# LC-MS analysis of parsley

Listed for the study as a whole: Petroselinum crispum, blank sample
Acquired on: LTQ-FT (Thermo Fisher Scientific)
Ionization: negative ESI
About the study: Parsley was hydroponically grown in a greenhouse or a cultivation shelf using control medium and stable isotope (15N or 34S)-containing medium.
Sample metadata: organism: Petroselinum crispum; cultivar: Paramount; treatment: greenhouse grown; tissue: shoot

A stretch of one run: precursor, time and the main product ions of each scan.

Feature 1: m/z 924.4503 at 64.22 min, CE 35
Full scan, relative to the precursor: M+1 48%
906.366 (88.6%) 880.302 (26.8%) 863.503 (8.3%) 837.457 (100.0%) 819.392 (67.4%) 793.335 (9.3%)
692.407 (4.6%) 674.293 (4.9%) 587.313 (7.2%) 561.307 (10.7%) 544.325 (6.5%) 543.254 (16.0%)
325.208 (40.9%) 308.215 (9.5%) 307.152 (6.6%)

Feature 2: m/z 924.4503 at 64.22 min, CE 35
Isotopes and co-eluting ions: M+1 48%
907.389 (61.9%) 906.682 (40.8%) 881.447 (22.5%) 880.396 (10.1%) 864.384 (8.5%) 838.372 (100.0%)
837.326 (31.7%) 820.361 (56.2%) 819.373 (22.7%) 794.432 (8.1%) 587.311 (6.6%) 561.326 (7.2%)
544.334 (13.0%) 543.296 (12.7%) 326.273 (15.3%) 325.201 (37.7%) 308.173 (10.2%) 307.247 (5.2%)

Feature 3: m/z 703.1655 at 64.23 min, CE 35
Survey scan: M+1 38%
659.166 (100.0%) 617.195 (4.5%) 451.273 (8.1%)

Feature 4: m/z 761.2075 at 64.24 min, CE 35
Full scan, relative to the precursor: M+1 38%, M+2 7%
717.186 (19.3%) 658.907 (11.7%) 655.242 (25.0%) 617.137 (46.3%) 615.243 (100.0%) 573.208 (82.5%)
571.050 (81.5%) 509.171 (17.0%) 471.147 (5.7%) 469.192 (18.4%) 453.134 (6.0%) 451.209 (9.3%)
427.288 (54.0%) 409.147 (13.9%)

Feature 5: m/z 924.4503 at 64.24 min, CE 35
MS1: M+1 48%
908.282 (85.9%) 906.944 (5.7%) 882.407 (28.2%) 865.525 (6.7%) 839.395 (100.0%) 838.602 (29.8%)
821.375 (72.7%) 820.443 (13.2%) 795.503 (12.6%) 563.318 (8.9%) 562.335 (5.2%) 545.307 (11.7%)
544.316 (14.7%) 327.239 (10.9%) 326.345 (15.9%) 325.227 (17.5%) 309.173 (6.1%) 308.199 (5.8%)

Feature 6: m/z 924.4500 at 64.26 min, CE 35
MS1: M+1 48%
907.371 (76.6%) 906.365 (43.1%) 881.396 (21.4%) 880.348 (13.1%) 864.410 (7.9%) 838.362 (100.0%)
837.349 (56.8%) 820.424 (51.5%) 819.548 (47.9%) 794.510 (11.9%) 562.272 (6.3%) 561.290 (11.2%)
544.328 (14.9%) 543.260 (13.2%) 326.280 (15.1%) 325.209 (44.4%) 308.216 (10.9%) 307.280 (8.3%)

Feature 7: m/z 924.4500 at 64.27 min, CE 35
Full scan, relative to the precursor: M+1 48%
908.383 (69.6%) 907.610 (15.2%) 882.408 (23.4%) 865.677 (5.8%) 839.426 (100.0%) 838.539 (24.0%)
837.503 (4.6%) 821.399 (48.9%) 820.572 (11.8%) 795.539 (7.0%) 589.233 (4.8%) 563.306 (5.7%)
545.255 (10.3%) 544.349 (7.9%) 327.269 (12.8%) 326.192 (14.6%) 325.159 (17.6%) 308.212 (4.5%)

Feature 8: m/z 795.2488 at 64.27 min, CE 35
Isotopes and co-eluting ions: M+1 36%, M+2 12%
751.378 (100.0%) 750.700 (7.7%) 730.902 (8.0%)

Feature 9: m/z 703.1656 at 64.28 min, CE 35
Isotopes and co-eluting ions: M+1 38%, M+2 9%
659.035 (100.0%) 617.160 (6.1%) 451.265 (6.1%)

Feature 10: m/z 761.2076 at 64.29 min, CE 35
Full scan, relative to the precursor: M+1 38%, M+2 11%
717.178 (19.4%) 698.955 (4.0%) 659.132 (6.0%) 655.293 (28.0%) 617.086 (36.3%) 615.257 (100.0%)
573.143 (64.7%) 571.118 (61.8%) 509.339 (11.4%) 471.102 (5.4%) 469.182 (13.0%) 453.168 (5.8%)
451.135 (9.5%) 427.241 (55.5%) 409.158 (16.8%)

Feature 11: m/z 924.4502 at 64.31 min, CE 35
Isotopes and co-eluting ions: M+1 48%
908.390 (80.5%) 907.334 (7.9%) 882.469 (24.7%) 881.538 (6.4%) 865.477 (8.8%) 839.449 (100.0%)
838.482 (22.6%) 821.446 (58.4%) 820.616 (16.9%) 795.477 (13.3%) 563.229 (6.2%) 545.395 (11.9%)
544.319 (7.5%) 543.329 (4.5%) 327.267 (14.4%) 326.247 (15.7%) 325.223 (24.7%) 309.179 (7.3%)

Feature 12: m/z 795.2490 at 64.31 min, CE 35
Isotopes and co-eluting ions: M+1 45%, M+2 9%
751.290 (100.0%) 731.052 (13.2%)

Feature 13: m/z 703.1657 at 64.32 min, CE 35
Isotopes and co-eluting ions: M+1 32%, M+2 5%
660.187 (100.0%) 659.247 (43.3%) 618.266 (5.2%) 452.101 (6.7%)

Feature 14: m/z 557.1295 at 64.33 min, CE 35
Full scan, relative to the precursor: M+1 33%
513.099 (100.0%)

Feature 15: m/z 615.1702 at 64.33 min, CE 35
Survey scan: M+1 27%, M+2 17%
597.295 (6.9%) 571.068 (12.7%) 553.056 (22.9%) 513.160 (21.2%) 509.262 (14.4%) 495.065 (8.4%)
471.237 (100.0%) 469.184 (97.9%) 451.208 (28.8%) 427.092 (49.5%) 425.053 (14.9%) 349.221 (10.4%)
325.163 (8.6%) 307.159 (16.3%)

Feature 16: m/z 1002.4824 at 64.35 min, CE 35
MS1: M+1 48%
984.266 (15.6%) 940.380 (9.7%) 306.122 (100.0%) 288.218 (4.3%)

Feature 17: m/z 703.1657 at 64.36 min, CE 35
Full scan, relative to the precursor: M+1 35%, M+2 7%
660.083 (100.0%) 659.059 (46.4%) 618.088 (5.4%) 452.289 (5.5%)

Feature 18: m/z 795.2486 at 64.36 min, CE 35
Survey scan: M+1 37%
777.338 (6.8%) 751.374 (100.0%) 731.026 (12.1%) 563.165 (5.1%)

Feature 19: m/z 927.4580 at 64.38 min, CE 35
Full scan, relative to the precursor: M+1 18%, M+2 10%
909.411 (100.0%) 908.731 (5.0%) 883.353 (24.1%) 866.662 (6.3%) 840.272 (89.5%) 822.332 (71.8%)
796.244 (8.3%) 564.487 (7.7%) 546.361 (7.9%) 545.303 (11.8%) 544.283 (13.0%) 328.291 (8.0%)
327.227 (15.1%) 326.313 (9.1%) 325.210 (6.6%) 311.258 (4.8%) 310.184 (4.9%) 273.252 (4.4%)

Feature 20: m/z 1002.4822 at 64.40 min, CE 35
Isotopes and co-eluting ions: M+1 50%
984.430 (16.5%) 940.547 (7.6%) 306.128 (100.0%) 288.134 (4.1%)

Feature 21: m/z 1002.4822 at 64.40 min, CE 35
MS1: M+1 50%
985.378 (14.9%) 307.130 (24.6%) 306.156 (100.0%)

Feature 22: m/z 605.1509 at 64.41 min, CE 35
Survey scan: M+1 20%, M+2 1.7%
563.236 (71.0%) 545.199 (38.7%) 473.180 (33.6%) 311.163 (5.3%) 269.022 (100.0%)

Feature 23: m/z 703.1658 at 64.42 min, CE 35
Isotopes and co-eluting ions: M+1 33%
660.050 (100.0%) 659.062 (54.3%) 618.293 (4.3%) 452.181 (5.8%) 451.243 (5.5%)

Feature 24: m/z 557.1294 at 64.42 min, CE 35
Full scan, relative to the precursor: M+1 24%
513.082 (100.0%) 471.173 (5.4%)

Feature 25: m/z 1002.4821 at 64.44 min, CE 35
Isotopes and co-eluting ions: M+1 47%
984.380 (12.8%) 940.405 (8.5%) 306.144 (100.0%) 287.940 (4.8%)

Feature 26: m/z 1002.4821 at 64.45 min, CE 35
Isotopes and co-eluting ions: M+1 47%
985.424 (25.0%) 941.599 (10.5%) 307.174 (27.0%) 306.097 (100.0%) 288.091 (6.6%)

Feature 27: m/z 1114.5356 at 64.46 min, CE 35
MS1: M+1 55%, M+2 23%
1096.396 (78.6%) 1070.517 (22.5%) 1069.828 (4.3%) 1053.435 (12.4%) 1027.517 (100.0%) 1009.526 (67.8%)
983.352 (14.5%) 854.472 (4.0%) 836.251 (4.1%) 749.332 (9.4%) 723.352 (7.4%) 706.331 (4.7%)
705.376 (13.2%) 325.074 (8.1%)

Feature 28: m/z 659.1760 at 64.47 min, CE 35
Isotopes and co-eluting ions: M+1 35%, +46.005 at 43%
641.287 (4.4%) 627.090 (9.4%) 615.246 (37.1%) 513.147 (5.7%) 495.353 (4.6%) 451.133 (100.0%)

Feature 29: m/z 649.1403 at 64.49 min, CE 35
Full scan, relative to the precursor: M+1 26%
630.340 (5.5%) 605.198 (100.0%)

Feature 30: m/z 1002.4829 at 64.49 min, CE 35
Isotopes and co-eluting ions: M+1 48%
985.415 (26.0%) 984.687 (5.2%) 941.527 (13.7%) 307.184 (33.5%) 306.105 (100.0%) 288.110 (6.6%)

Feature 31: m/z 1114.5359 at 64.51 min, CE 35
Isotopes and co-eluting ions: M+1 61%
1096.489 (73.4%) 1095.885 (11.6%) 1070.397 (32.0%) 1053.304 (5.3%) 1027.391 (100.0%) 1009.478 (67.1%)
983.557 (9.4%) 836.215 (4.9%) 723.310 (5.2%) 705.296 (14.4%) 325.198 (10.7%)

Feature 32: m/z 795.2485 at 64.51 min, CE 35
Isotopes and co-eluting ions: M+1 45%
777.937 (8.6%) 776.984 (4.1%) 774.858 (6.9%) 766.654 (8.7%) 764.063 (5.7%) 752.329 (100.0%)
751.556 (13.0%) 731.855 (7.2%) 648.262 (5.5%) 563.173 (5.1%)

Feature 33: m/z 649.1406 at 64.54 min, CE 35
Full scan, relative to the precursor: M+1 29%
605.260 (100.0%)

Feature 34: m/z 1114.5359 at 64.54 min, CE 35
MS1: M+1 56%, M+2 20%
1096.342 (90.9%) 1070.522 (22.2%) 1053.366 (8.7%) 1027.509 (100.0%) 1009.412 (72.3%) 983.430 (17.9%)
836.317 (6.5%) 749.136 (9.8%) 731.324 (5.3%) 723.198 (8.5%) 705.269 (15.5%) 325.320 (9.0%)

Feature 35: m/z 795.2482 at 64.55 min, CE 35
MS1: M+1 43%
776.349 (6.9%) 760.273 (11.9%) 752.248 (100.0%) 750.703 (12.0%) 749.890 (12.9%) 738.420 (4.9%)
731.868 (22.9%) 709.647 (9.3%) 626.951 (6.4%) 599.950 (6.7%) 587.140 (11.0%) 582.365 (5.4%)
564.474 (4.8%) 563.150 (4.6%) 537.523 (6.7%) 502.474 (10.2%)

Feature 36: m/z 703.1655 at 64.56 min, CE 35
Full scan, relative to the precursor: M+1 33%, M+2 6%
661.241 (100.0%) 660.448 (15.0%) 619.266 (4.1%)

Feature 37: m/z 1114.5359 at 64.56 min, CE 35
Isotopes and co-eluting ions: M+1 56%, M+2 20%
1097.481 (83.9%) 1096.796 (39.0%) 1071.203 (41.9%) 1054.642 (8.0%) 1028.499 (100.0%) 1027.779 (11.0%)
1026.949 (29.9%) 1010.405 (75.3%) 1009.448 (24.2%) 984.310 (17.2%) 976.249 (6.0%) 900.242 (7.6%)
855.379 (6.2%) 836.443 (4.9%) 724.261 (5.8%) 706.271 (17.1%) 705.273 (14.4%) 325.361 (9.8%)

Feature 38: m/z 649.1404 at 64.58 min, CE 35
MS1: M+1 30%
605.288 (100.0%) 604.596 (5.2%)

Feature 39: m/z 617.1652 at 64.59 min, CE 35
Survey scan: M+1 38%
573.281 (54.2%) 471.226 (5.6%) 453.127 (17.3%) 409.211 (100.0%) 289.040 (5.0%)

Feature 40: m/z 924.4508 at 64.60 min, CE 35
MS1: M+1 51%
906.418 (97.2%) 880.476 (15.9%) 879.635 (4.6%) 837.418 (100.0%) 819.359 (58.8%) 793.319 (25.5%)
692.272 (4.3%) 587.292 (4.8%) 569.386 (6.3%) 561.254 (21.3%) 544.382 (9.0%) 543.355 (40.0%)
525.661 (5.0%) 478.417 (5.0%) 351.033 (4.5%) 325.238 (56.7%) 307.268 (9.2%) 291.284 (4.8%)

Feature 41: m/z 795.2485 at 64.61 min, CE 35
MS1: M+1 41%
778.491 (14.1%) 777.595 (4.1%) 775.271 (11.1%) 759.149 (4.8%) 752.344 (100.0%) 749.917 (15.0%)
732.008 (18.0%) 718.305 (4.7%) 707.723 (4.8%) 704.033 (4.3%) 683.724 (5.3%) 681.618 (4.7%)
616.304 (6.7%) 570.172 (4.5%) 563.555 (4.5%) 466.242 (11.6%)

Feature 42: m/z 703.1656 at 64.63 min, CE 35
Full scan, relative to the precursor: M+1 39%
659.120 (100.0%) 451.174 (9.0%)

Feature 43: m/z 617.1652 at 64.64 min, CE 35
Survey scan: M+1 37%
573.287 (53.3%) 471.196 (6.8%) 453.229 (14.1%) 409.105 (100.0%)

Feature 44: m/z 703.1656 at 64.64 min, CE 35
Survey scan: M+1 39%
661.056 (100.0%)

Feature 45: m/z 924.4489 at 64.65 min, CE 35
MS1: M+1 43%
906.309 (87.6%) 880.355 (22.6%) 863.468 (9.3%) 837.407 (100.0%) 819.449 (58.0%) 692.258 (9.1%)
674.303 (11.2%) 657.238 (4.5%) 587.277 (6.0%) 561.421 (14.4%) 543.384 (18.3%) 349.119 (6.7%)
325.188 (42.1%) 308.293 (9.2%)

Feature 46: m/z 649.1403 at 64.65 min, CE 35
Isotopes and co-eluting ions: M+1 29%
631.003 (4.5%) 606.256 (100.0%) 605.540 (19.5%) 604.327 (9.7%) 595.273 (4.7%) 589.402 (4.1%)
583.067 (6.7%) 564.280 (4.6%) 431.457 (4.2%) 290.132 (4.0%)

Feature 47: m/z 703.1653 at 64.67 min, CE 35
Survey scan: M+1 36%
659.072 (100.0%) 617.104 (4.6%) 451.246 (6.5%)

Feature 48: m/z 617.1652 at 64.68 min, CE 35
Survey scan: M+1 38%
573.216 (50.9%) 470.989 (5.9%) 453.185 (15.5%) 409.157 (100.0%) 289.098 (4.5%)

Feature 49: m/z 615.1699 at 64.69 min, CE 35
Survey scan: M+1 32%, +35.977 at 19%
596.514 (6.1%) 571.232 (11.0%) 553.197 (19.9%) 513.072 (30.2%) 509.117 (23.6%) 495.156 (6.6%)
471.196 (87.8%) 469.177 (100.0%) 451.073 (25.5%) 427.289 (54.1%) 425.130 (14.3%) 389.113 (7.9%)
349.180 (12.5%) 325.304 (7.9%) 307.193 (21.9%)

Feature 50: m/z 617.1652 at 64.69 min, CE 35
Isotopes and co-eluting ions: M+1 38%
574.227 (84.2%) 573.160 (7.6%) 503.972 (4.1%) 472.260 (4.7%) 471.277 (4.1%) 454.198 (21.5%)
453.196 (6.2%) 410.248 (100.0%) 409.123 (51.3%)

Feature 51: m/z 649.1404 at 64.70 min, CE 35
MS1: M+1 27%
636.092 (4.1%) 632.108 (10.0%) 631.093 (5.7%) 609.201 (6.8%) 606.406 (93.3%) 605.801 (100.0%)
604.406 (38.0%) 603.390 (8.9%) 585.302 (11.7%) 564.001 (7.1%) 541.885 (4.0%) 516.954 (4.1%)
504.549 (5.3%) 482.335 (6.6%) 469.477 (5.8%) 365.345 (5.0%) 353.297 (4.0%)

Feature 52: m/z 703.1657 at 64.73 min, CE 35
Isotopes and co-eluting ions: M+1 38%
659.074 (100.0%) 617.229 (6.6%) 451.227 (8.0%)

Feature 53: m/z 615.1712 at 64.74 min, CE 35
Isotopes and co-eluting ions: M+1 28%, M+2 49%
586.344 (11.7%) 571.994 (43.9%) 554.274 (46.5%) 513.933 (57.3%) 510.393 (14.4%) 509.687 (12.3%)
472.157 (93.8%) 471.046 (68.6%) 470.263 (100.0%) 469.161 (51.2%) 452.229 (36.1%) 428.249 (47.7%)
427.244 (43.3%) 350.301 (18.6%) 324.990 (18.7%) 308.232 (31.4%) 307.173 (9.3%) 272.028 (10.3%)

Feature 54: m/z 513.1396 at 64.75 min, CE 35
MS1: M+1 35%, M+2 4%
495.266 (10.9%) 469.183 (42.8%) 466.974 (10.8%) 367.319 (5.6%) 349.238 (100.0%) 325.310 (5.8%)
163.083 (53.4%)

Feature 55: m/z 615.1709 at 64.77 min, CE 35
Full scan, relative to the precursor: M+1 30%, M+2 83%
597.371 (8.9%) 570.931 (11.5%) 553.127 (23.6%) 513.226 (18.6%) 509.221 (13.1%) 495.259 (7.7%)
471.217 (100.0%) 469.197 (91.0%) 451.149 (24.5%) 427.167 (50.7%) 425.256 (14.7%) 389.156 (8.7%)
349.129 (7.8%) 325.208 (5.7%) 307.174 (19.5%)

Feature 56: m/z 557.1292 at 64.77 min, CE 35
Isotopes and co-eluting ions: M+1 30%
513.112 (100.0%)

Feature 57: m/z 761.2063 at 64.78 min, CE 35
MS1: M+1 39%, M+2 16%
717.061 (24.8%) 714.903 (6.9%) 699.333 (7.7%) 659.045 (10.4%) 655.332 (33.6%) 621.389 (9.3%)
617.104 (54.6%) 615.144 (100.0%) 573.206 (56.0%) 571.187 (82.3%) 509.317 (18.6%) 473.165 (9.6%)
471.054 (9.4%) 469.271 (19.6%) 453.246 (8.5%) 451.363 (8.0%) 427.223 (53.0%) 409.282 (15.3%)

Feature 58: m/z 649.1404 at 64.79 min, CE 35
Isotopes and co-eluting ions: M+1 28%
640.839 (4.4%) 632.101 (10.0%) 631.189 (8.2%) 606.257 (100.0%) 604.340 (19.9%) 589.562 (4.5%)

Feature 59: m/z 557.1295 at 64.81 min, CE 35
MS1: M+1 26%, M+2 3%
513.153 (100.0%)

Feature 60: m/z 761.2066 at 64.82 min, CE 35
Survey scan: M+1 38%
743.369 (6.3%) 717.146 (20.3%) 699.120 (10.5%) 659.055 (9.3%) 655.288 (22.8%) 621.284 (10.7%)
617.181 (57.1%) 615.060 (100.0%) 573.254 (71.2%) 571.209 (85.0%) 509.184 (14.5%) 491.289 (5.9%)
471.323 (6.2%) 469.272 (12.9%) 453.323 (8.0%) 451.205 (17.1%) 427.248 (49.1%) 409.138 (20.1%)
